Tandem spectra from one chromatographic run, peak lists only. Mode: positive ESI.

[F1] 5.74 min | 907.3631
large:
907.362
small:
227.203 235.101 359.022 360.019 383.304 397.329 429.085 430.086 431.083 445.371 459.314 463.271 467.361 483.353 505.350 506.369 507.361 819.538 903.420 903.586 903.915 904.242 904.355 904.418 904.581 904.650 904.910 905.406 905.566 905.607

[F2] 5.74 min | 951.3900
large:
951.389
small:
117.084 147.040 173.150 177.112 191.071 207.100 215.170 231.192 232.194 233.162 289.256 359.024 429.086 430.087 431.092 459.317 485.364 497.214 506.365 513.356 946.747 947.420 947.472 947.580 947.636 947.933 948.084 948.427 948.497 948.534 948.611 948.725 949.418 949.548 949.674

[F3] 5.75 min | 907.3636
large:
907.361
small:
133.084 147.042 175.105 224.129 227.199 321.243 341.016 359.024 383.323 396.372 427.358 429.093 430.085 431.091 432.087 446.356 459.371 467.368 497.288 505.360 903.412 903.584 903.910 904.057 904.399 904.598 904.655 905.116 905.401 905.523 905.599

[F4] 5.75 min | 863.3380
large:
863.337
small:
117.087 129.087 147.045 147.100 227.203 361.021 423.342 429.084 430.089 431.085 432.085 437.326 454.276 459.316 460.315 775.003 775.513 859.373 859.540 859.604 860.045 860.377 860.545 861.061 861.385 861.436 861.499 861.588

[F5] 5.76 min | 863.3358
large:
863.337
small:
117.087 147.042 175.129 177.113 195.049 278.214 341.018 359.026 361.023 401.345 402.352 423.341 427.356 429.090 430.093 431.087 441.375 442.376 459.306 463.268 479.355 480.353 481.372 775.507 842.342 859.379 859.531 859.590 859.625 860.045 860.370 860.562 861.035 861.406 861.572

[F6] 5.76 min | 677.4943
large:
99.076 108.083 115.073 117.088 137.105 157.122 166.127 175.131 195.150 204.152 233.176 262.196 291.217 365.137
medium:
87.040 101.093 118.093 146.110 173.112 224.168 234.177 309.225 320.236 337.104 349.260 367.267 425.307 541.398 675.482
small:
176.134 215.161 311.295 407.297 483.355 674.493 675.446

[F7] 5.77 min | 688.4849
large:
117.088 157.102 175.132 186.124 215.145 233.176 244.165 273.188 302.207 389.255 447.292 505.335 563.377
medium:
81.027 87.041 99.078 115.070 157.124 302.705 331.210 331.229 371.240 390.259 429.284 448.292 506.338 564.379 621.418 679.461 685.466 688.489
small:
101.089 197.114 313.197 360.258 487.325

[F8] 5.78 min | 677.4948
large:
108.083 117.088 137.105 166.126 175.132 204.154 233.175 262.197
medium:
87.041 99.078 101.092 115.072 157.119 195.148 291.218 365.138 367.270 425.313 483.351
small:
146.113 159.133 176.135 224.170 231.160 234.178 251.184 289.207 291.724 292.221 309.228 320.236 337.104 349.258 484.359 541.395 675.438

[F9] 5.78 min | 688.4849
large:
117.088 157.102 175.130 186.123 215.146 233.175 244.166 273.188 302.208 331.226 389.251 447.293 505.337 563.380 686.450 686.950
medium:
81.026 99.076 101.093 157.119 177.114 206.140 235.161 302.709 313.204 360.252 390.257 448.298 503.317 506.339 564.380 621.421 622.425 677.451 679.458 680.461

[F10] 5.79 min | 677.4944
large:
99.077 108.083 117.088 137.105 166.126 175.131 195.148 204.154 233.176 262.196 291.218
medium:
87.040 101.093 115.073 157.121 224.170 234.179 320.237 365.136 367.271 425.311 483.350
small:
159.138 173.117 176.135 215.164 231.160 251.186 291.720 292.224 309.228 349.263 368.274 426.314 541.392 599.437

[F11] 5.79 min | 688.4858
large:
186.123 686.450 686.953
medium:
81.026 99.077 117.088 157.102 175.132 215.145 233.175 244.165 273.187 302.209 389.253 447.294 505.335 563.376 621.421
small:
101.093 115.074 206.138 235.161 302.712 313.198 331.222 360.254 390.251 429.285 448.298 487.325 506.337 564.379 619.400 622.419 677.442 679.457

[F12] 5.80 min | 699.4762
large:
699.476
small:
89.052 99.076 117.085 157.116 175.133 177.110 186.124 188.099 215.146 244.164 273.191 302.208 331.229 360.748 389.248 427.305 447.289 479.263 499.292 505.335 561.399 603.411 604.406 621.419 688.989 696.504 696.547 696.995 697.306 697.432 697.504

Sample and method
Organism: Homo sapiens
Acquired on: maXis
Study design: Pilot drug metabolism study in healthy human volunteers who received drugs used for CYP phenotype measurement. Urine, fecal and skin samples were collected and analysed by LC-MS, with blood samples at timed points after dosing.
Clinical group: healthy
Material: skin
Title: DrugMetabolism
